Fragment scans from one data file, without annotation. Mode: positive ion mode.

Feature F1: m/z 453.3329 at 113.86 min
187.0354;100
188.0387;4
262.8547;24
262.9037;4
273.7931;6
318.7912;42
335.2426;4
363.7892;22
408.7829;25
453.3335;27

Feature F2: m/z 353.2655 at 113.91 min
64.9780;44
72.0809;43
73.0842;43
90.0904;100
90.9758;56
111.1137;27
217.1978;31
258.8568;25
284.8802;59
321.2333;33

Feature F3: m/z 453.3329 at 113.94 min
88.9795;6
187.0354;100
188.0369;9
262.8591;6
318.7918;47
362.7972;6
363.7865;20
379.7822;13
408.7845;36
453.3336;27

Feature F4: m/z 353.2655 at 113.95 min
72.0800;35
73.0842;35
158.9607;100
181.0835;23
259.1028;43
261.8695;33
293.1519;70
308.2663;68
319.2188;33
353.2625;72

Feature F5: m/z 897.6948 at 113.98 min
46.0657;86
109.1007;7
161.1336;3
378.9133;7
566.8797;14
568.8718;5
569.4446;7
694.8768;4
863.6283;5
897.6956;100

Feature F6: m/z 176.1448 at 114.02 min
44.0500;100
59.0295;25
59.0444;4
72.0812;61
94.0663;11
100.1103;98
118.1212;42
126.8908;26
144.0451;13
144.1180;27

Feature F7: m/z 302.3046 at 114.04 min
70.0661;12
91.0523;7
102.0895;9
165.8733;8
166.8722;10
181.9039;6
194.8943;8
232.0965;7
284.2911;20
302.3043;100

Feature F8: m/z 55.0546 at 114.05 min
51.0225;99
53.0386;100

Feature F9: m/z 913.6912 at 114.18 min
74.0968;26
511.7961;8
597.4894;6
602.5228;7
603.5327;22
731.4709;6
831.6822;12
853.8508;16
887.5351;5
913.6835;100

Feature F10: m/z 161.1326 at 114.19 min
45.0342;12
52.9403;12
54.9456;11
59.9307;100
72.0816;47
83.9284;15
97.9393;12
98.9357;12
100.1125;44
100.9572;49

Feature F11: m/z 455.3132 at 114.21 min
90.9770;7
158.9687;12
173.8553;8
189.0431;9
263.8522;7
315.1478;7
319.7958;12
329.1655;8
409.7812;14
455.3118;100

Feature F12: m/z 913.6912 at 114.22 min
55.0532;9
71.0479;11
389.2279;15
430.9060;7
603.5306;15
754.6762;12
777.6622;12
796.6168;7
812.2514;17
913.6857;100

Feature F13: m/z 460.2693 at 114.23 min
46.0659;100
119.0853;67
163.0745;10
204.1112;6
212.9634;5
337.8231;6
383.8659;7
415.2034;12
428.3588;6
428.8195;5

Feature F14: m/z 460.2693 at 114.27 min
46.0654;100
85.0297;10
119.0862;24
120.0877;17
135.0754;9
177.0834;9
177.1243;10
233.8152;9
385.8822;9
428.3609;10

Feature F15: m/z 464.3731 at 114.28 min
46.0660;100
47.0686;6
57.0689;6
96.9213;9
314.8588;6
339.8481;6
344.0092;5
367.7968;10
368.7986;6
371.7907;11

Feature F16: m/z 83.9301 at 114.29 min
41.0386;100
42.0346;38
54.9373;24
55.0170;9
55.0555;65
55.9450;45
56.0510;88

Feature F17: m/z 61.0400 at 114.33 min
44.0136;100
44.0498;31
45.0549;15
46.0625;18

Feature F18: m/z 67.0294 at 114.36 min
40.0192;85
41.4059;3
67.0286;100

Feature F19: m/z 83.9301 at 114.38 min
41.0390;31
44.0129;5
51.9413;100
55.0169;10
56.0500;51
65.9427;17
82.0636;10

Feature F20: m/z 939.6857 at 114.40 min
74.0970;8
100.1117;27
158.9619;8
272.9411;8
463.8626;5
492.1526;3
601.5210;3
826.6843;5
902.0140;5
939.6834;100

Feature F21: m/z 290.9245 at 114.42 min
57.0688;21
58.0660;23
74.0619;23
88.0741;22
112.9687;47
168.8660;60
184.8961;100
198.8733;25
228.8841;23
242.2425;43

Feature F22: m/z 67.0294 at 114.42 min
40.0190;88
67.0290;100

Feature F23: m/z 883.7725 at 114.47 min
46.0664;3
271.8937;3
454.3460;6
621.2187;10
667.4931;5
764.7051;3
796.9794;7
847.7242;3
849.5649;3
883.7700;100

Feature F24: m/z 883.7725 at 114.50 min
46.0650;23
95.0844;8
522.4370;5
556.8665;5
610.8996;3
612.7969;3
679.8097;8
729.5008;5
783.6247;3
883.7676;100

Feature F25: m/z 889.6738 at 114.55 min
89.0790;4
100.1135;20
158.9642;6
599.4985;4
612.6152;4
629.5577;7
657.8487;6
780.5522;4
821.5315;6
889.6766;100

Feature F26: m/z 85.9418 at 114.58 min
41.0406;100
43.0555;21
44.0126;86
44.0386;2
57.0578;64
58.0642;58
67.0542;66
67.0860;2
69.0681;6

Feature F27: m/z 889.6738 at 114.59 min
463.7758;14
482.9602;5
549.7996;7
589.4802;9
601.5050;13
617.8353;11
821.5641;5
821.9280;5
822.0220;6
889.6774;100

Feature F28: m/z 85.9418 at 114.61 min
40.9702;97
41.0395;75
42.0104;52
42.0418;2
44.0500;100
56.9637;26
57.9340;53
58.0666;74
69.0700;50

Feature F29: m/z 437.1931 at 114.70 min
55.0549;8
69.0686;9
90.9763;11
107.0881;3
271.7977;5
324.8084;5
358.8220;3
366.7856;4
368.7917;4
437.1926;100

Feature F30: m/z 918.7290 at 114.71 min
311.2340;42
311.2527;52
337.2692;46
573.4866;80
599.5024;100
619.4703;63
623.4976;39
850.6940;92
851.6958;41
901.7556;39

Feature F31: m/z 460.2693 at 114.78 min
46.0658;100
64.9768;14
69.0333;6
119.0862;49
136.9427;6
168.9339;4
402.0649;6
415.2050;11
427.8195;19
428.3676;6

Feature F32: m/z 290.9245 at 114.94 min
112.9696;100
114.9836;21
152.8716;21
156.8637;19
168.8660;80
168.9009;26
184.8954;28
198.8744;25
219.1754;21
242.2456;58

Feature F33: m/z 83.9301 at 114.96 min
41.0380;89
42.0337;73
42.0434;51
51.9374;11
55.0530;100
55.9464;58
56.0504;98
56.9289;19
67.9332;79
69.0563;47

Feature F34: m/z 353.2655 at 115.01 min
72.0806;100
90.9765;26
135.1138;42
166.0170;47
181.0775;54
251.0692;35
253.8877;23
267.0382;29
308.2657;35
310.3446;29

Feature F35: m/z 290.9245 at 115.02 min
57.0691;34
82.9584;55
90.9759;30
112.9675;100
114.9828;30
144.9947;29
184.8992;92
198.8768;53
242.2436;66
243.2496;24

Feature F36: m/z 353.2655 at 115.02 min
57.0685;41
72.0812;98
90.0909;42
113.0581;100
280.1257;41
289.1758;58
292.1403;49
307.1491;84
308.2647;57
353.2648;59

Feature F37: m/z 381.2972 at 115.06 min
81.0707;20
108.9794;8
135.1156;11
158.9634;28
219.2103;19
229.8077;11
238.1414;9
329.2081;9
333.0393;9
381.2950;100

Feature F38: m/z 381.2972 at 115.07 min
57.0699;55
61.0392;26
64.9772;21
73.0386;43
90.9735;28
203.8145;24
268.3221;65
293.7747;19
304.1234;34
381.2975;100

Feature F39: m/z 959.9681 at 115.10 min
84.0631;67
100.1096;64
210.0562;77
226.9493;100
362.9185;59
395.3604;71
475.4453;62
540.8807;79
756.9760;87
775.0621;78

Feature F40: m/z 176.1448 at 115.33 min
44.0500;42
51.9397;13
72.0816;100
88.0567;14
91.0533;30
100.1116;58
118.0603;8
144.1139;4

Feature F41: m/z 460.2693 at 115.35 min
46.0659;100
90.9764;13
119.0855;20
135.0791;12
302.8252;6
324.8984;7
354.8287;5
367.7992;12
415.1990;10
427.8239;5

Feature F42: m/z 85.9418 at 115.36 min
40.9699;52
41.0393;100
44.0497;76
56.9340;9
57.9338;48
69.0688;31

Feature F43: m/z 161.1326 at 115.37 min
44.0502;44
52.9413;15
59.9305;100
72.0826;15
88.0439;13
97.9372;14
100.1105;13
100.9576;54
116.9740;11
161.1329;17

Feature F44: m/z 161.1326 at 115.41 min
45.0288;6
52.9402;6
54.9462;8
59.9305;100
60.9287;6
72.0808;18
74.0958;15
97.9383;11
100.1125;7
100.9575;29

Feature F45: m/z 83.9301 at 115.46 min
41.0397;29
51.9395;47
53.0393;24
55.0540;100
55.9444;33
67.0550;58

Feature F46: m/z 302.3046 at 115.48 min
41.0388;6
57.0689;7
97.9355;7
165.8744;12
166.8715;9
181.9038;5
196.8846;7
228.9077;5
284.2885;14
302.3031;100

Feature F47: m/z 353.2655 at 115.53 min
46.0664;41
61.0393;72
72.0822;100
73.0398;80
80.9491;59
90.9781;32
137.0556;47
194.9292;33
308.2603;36
353.2631;53

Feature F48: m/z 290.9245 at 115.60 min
57.0709;45
82.9588;81
112.9678;82
114.9837;33
152.8732;42
168.8657;100
184.8972;63
198.8754;53
228.8859;40
242.2444;91

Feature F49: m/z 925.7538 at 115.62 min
47.0679;3
99.1009;8
100.1113;100
151.0768;5
647.5471;3
701.4042;3
751.0424;4
780.5367;5
811.6158;3
904.4942;3

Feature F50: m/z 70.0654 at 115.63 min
42.0373;13
44.1049;13
44.1117;5
70.0647;100

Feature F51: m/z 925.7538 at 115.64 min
41.0382;4
100.1129;100
261.8781;3
441.7126;4
721.7976;7
731.7118;3
743.7928;3
788.4550;7
858.5596;3
882.5370;4

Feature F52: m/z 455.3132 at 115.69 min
184.9058;10
251.9097;8
262.8550;14
308.8716;9
313.0377;11
318.7939;7
319.7937;17
325.0851;11
409.7891;8
455.3105;100

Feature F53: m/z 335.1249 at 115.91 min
46.0652;100
90.9761;72
166.8711;43
185.0843;59
217.9041;69
256.8651;9
267.0963;30
277.1767;21
291.1969;25
335.1199;62

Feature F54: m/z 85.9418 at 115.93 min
40.9702;17
41.0389;100
53.9384;25
55.9338;8
56.0486;34
56.9369;7
57.0601;81
57.9342;28
58.0654;38

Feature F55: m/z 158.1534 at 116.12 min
41.0394;20
46.0294;18
52.9482;35
53.9471;19
57.0710;14
57.9348;100
67.9350;12
84.9425;12
96.9377;72
98.9613;67

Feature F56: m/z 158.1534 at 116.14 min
41.0391;27
46.0284;14
52.9484;25
57.0702;44
57.9353;100
67.9349;9
84.9362;20
96.9369;44
98.9610;60
115.0522;7

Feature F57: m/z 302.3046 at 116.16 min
70.0657;18
80.9501;15
122.8812;7
144.1184;14
164.8620;9
165.8731;8
227.8056;11
242.8813;7
284.2924;15
302.3029;100

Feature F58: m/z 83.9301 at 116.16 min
41.0398;17
51.9394;58
51.9899;13
55.0529;48
56.0564;100
56.0844;6
65.9412;70
68.0270;81

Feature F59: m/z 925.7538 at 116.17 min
83.0850;2
100.1118;96
361.2712;4
597.4749;2
757.0312;3
925.7542;100

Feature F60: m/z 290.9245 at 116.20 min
42.0349;24
71.0860;38
74.0614;47
82.9589;29
112.9699;48
129.1008;24
168.8671;100
184.8947;26
198.8750;31
242.2458;38

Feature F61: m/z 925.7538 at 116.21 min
83.0849;1
100.1125;32
225.1648;1
226.9438;2
239.2322;2
528.8500;1
769.5883;3
857.5504;1
923.7220;2
925.7553;100

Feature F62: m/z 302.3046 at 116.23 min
46.0661;7
114.0716;6
136.9988;7
164.8694;15
165.8736;37
166.8703;16
240.0913;8
258.0579;11
267.9926;8
302.3036;100

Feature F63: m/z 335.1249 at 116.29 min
64.9764;65
90.9762;100
97.0996;60
117.9620;74
148.9668;12
210.9217;20
222.8654;58
226.8854;7
303.2290;25
335.1207;44

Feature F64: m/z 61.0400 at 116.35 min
43.0194;23
44.0133;100
44.0502;15
44.1209;6
45.0577;29
46.0605;15
46.0738;2

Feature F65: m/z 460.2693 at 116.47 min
46.0658;100
64.9774;11
111.0410;10
119.0846;36
120.0896;8
135.0811;23
145.0079;14
218.9154;8
323.8565;7
427.8226;11

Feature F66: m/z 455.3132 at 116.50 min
83.0859;13
187.0304;9
200.7900;13
243.9161;11
318.8011;7
319.7955;13
320.7948;7
368.8441;9
380.7884;9
455.3115;100

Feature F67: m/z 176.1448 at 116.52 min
44.0504;60
59.0287;8
70.0639;9
72.0800;100
74.0949;23
83.0594;16
100.1130;50
118.1231;43
144.1176;11
176.1430;19

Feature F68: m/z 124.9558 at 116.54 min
43.0188;65
43.0394;3
46.9865;15
78.0418;61
81.0498;31
83.9310;10
96.0676;100
107.0587;52

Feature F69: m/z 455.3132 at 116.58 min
90.9756;8
121.0639;13
125.1295;12
189.0338;11
263.8619;12
316.8326;17
319.7937;19
320.7966;11
386.9753;10
455.3111;100

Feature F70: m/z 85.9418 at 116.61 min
40.9703;41
41.0390;100
44.0133;48
56.9343;4
57.0579;48
57.0787;3
57.9382;53
58.0659;67
68.0475;62

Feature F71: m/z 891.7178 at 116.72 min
90.9780;53
115.0851;43
458.3529;72
575.4900;46
597.7836;76
619.5247;50
677.0473;59
687.7572;58
688.8159;50
756.0461;100

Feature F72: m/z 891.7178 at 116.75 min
86.0602;69
114.0666;43
158.9601;64
226.9457;100
362.9186;61
575.4933;58
575.5233;37
578.5486;42
580.5270;55
627.4639;42

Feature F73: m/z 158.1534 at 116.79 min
41.0389;14
46.0286;33
52.9483;37
53.9481;15
54.9472;8
57.0703;45
57.9351;100
96.9380;44
98.9612;50
102.0890;12

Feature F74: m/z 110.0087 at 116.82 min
44.0495;8
56.0501;42
68.9816;100
69.0053;3
82.0637;31

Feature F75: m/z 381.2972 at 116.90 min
46.0657;19
101.0694;38
121.0613;25
163.0689;14
175.1069;45
177.0473;6
245.1470;18
310.1622;23
314.2161;20
381.2953;100

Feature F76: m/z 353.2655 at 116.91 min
46.0651;36
72.0771;27
73.0377;28
107.0823;27
185.0403;60
241.8281;39
286.0683;29
307.1899;46
309.2725;60
353.2613;100

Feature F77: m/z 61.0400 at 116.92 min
44.0132;47
44.0497;28
45.0554;100
46.0602;73
46.0850;5

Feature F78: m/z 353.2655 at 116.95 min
61.0393;74
64.9773;65
72.0800;100
73.0404;81
75.0999;56
83.0860;46
193.0061;37
233.7996;88
321.1649;61
353.2620;39

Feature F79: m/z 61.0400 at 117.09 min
43.0194;64
44.0134;100
44.0510;47
44.1742;5
45.0078;4
45.0558;50
61.0393;31

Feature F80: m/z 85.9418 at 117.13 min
41.0277;21
41.0380;43
44.0487;23
56.0508;35
57.9344;100
57.9622;4
58.0656;80
58.0885;3
67.9347;49
69.0696;87

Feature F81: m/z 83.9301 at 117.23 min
41.0391;98
41.0595;5
43.0327;25
51.9401;8
55.0548;100
56.0501;66
56.0784;3
67.9343;4
69.0541;27

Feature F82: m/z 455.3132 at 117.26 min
90.9761;20
187.0352;6
275.8069;4
319.1783;5
320.7884;3
342.8898;5
375.2772;3
409.7887;16
410.7586;4
455.3108;100

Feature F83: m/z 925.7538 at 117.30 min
56.9501;2
74.0969;21
75.0535;3
97.0660;3
100.1112;21
641.5191;2
721.7803;3
858.5606;2
894.7333;2
925.7474;100

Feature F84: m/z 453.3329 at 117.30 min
46.0646;10
90.9766;11
169.0452;11
187.0366;100
220.1391;11
273.7917;21
318.7895;58
363.7887;19
408.7856;43
453.3297;17

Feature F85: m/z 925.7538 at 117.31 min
46.0679;3
74.0968;17
100.1129;18
232.2701;3
485.8005;4
820.0782;2
858.2361;2
858.5956;2
876.5688;4
925.7467;100

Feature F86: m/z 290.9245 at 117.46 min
82.9585;23
88.0746;23
112.9678;48
114.9831;54
122.0793;20
152.8716;33
168.8667;100
184.8958;67
242.2461;99
259.1165;19

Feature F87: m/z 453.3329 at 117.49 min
90.9763;15
187.0351;83
273.7896;28
289.7899;12
318.7904;100
319.7950;16
363.7866;48
379.7802;16
408.7874;34
453.3324;28

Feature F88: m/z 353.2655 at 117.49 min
72.0816;99
80.9477;75
90.9756;100
100.1097;42
111.0844;31
128.9980;28
256.8595;48
277.0138;41
321.2401;55
353.2611;85

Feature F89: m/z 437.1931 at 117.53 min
46.0658;5
100.1109;4
147.1165;10
255.2118;6
264.1188;10
279.1269;5
292.8106;3
316.7941;3
406.8014;3
437.1930;100

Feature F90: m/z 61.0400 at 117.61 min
44.0139;100
44.0510;45
44.0771;3
45.0557;29
45.9860;19
46.0595;10

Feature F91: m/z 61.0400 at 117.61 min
43.0299;13
44.0144;91
44.0508;75
45.0537;100
46.0608;63

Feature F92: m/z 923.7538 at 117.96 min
46.0657;100
71.0616;7
99.0784;6
216.9212;8
226.9358;8
371.1030;7
555.9300;6
619.4615;8
694.9732;7
892.0377;9

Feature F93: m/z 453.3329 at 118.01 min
90.9759;6
187.0345;100
318.7914;67
319.7971;6
323.8393;6
335.7937;8
363.7876;26
402.8285;7
408.7846;30
453.3279;20

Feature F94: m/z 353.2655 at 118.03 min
46.0657;41
70.0644;43
90.0897;26
130.1591;36
203.9583;42
278.8063;28
293.1819;20
309.2799;24
321.2010;25
353.2607;100

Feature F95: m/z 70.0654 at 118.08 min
40.0267;34
42.0344;43
70.0653;100

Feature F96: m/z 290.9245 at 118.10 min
43.0546;42
74.0604;60
112.9694;56
122.0804;39
164.8735;34
168.8663;57
184.8968;100
198.8736;27
214.9104;33
242.2460;89

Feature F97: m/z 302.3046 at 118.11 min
166.8718;7
181.9048;7
194.8726;8
194.8913;11
195.8847;13
210.8880;12
225.8920;17
227.8646;9
227.9088;11
302.3042;100

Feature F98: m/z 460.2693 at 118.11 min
46.0662;100
57.0709;14
75.0428;13
90.9767;9
119.0852;69
120.0895;9
147.0634;13
219.9418;8
287.1679;8
427.8187;9

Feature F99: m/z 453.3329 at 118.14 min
90.9775;8
187.0360;100
201.8642;6
273.7937;10
316.1495;7
318.7910;49
363.7900;25
379.7849;16
408.7863;25
453.3343;21

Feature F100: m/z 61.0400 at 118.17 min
44.0134;100
44.0504;31
45.0569;10

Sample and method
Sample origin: Homo sapiens
Acquired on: 6545 Q-TOF LC/MS
Study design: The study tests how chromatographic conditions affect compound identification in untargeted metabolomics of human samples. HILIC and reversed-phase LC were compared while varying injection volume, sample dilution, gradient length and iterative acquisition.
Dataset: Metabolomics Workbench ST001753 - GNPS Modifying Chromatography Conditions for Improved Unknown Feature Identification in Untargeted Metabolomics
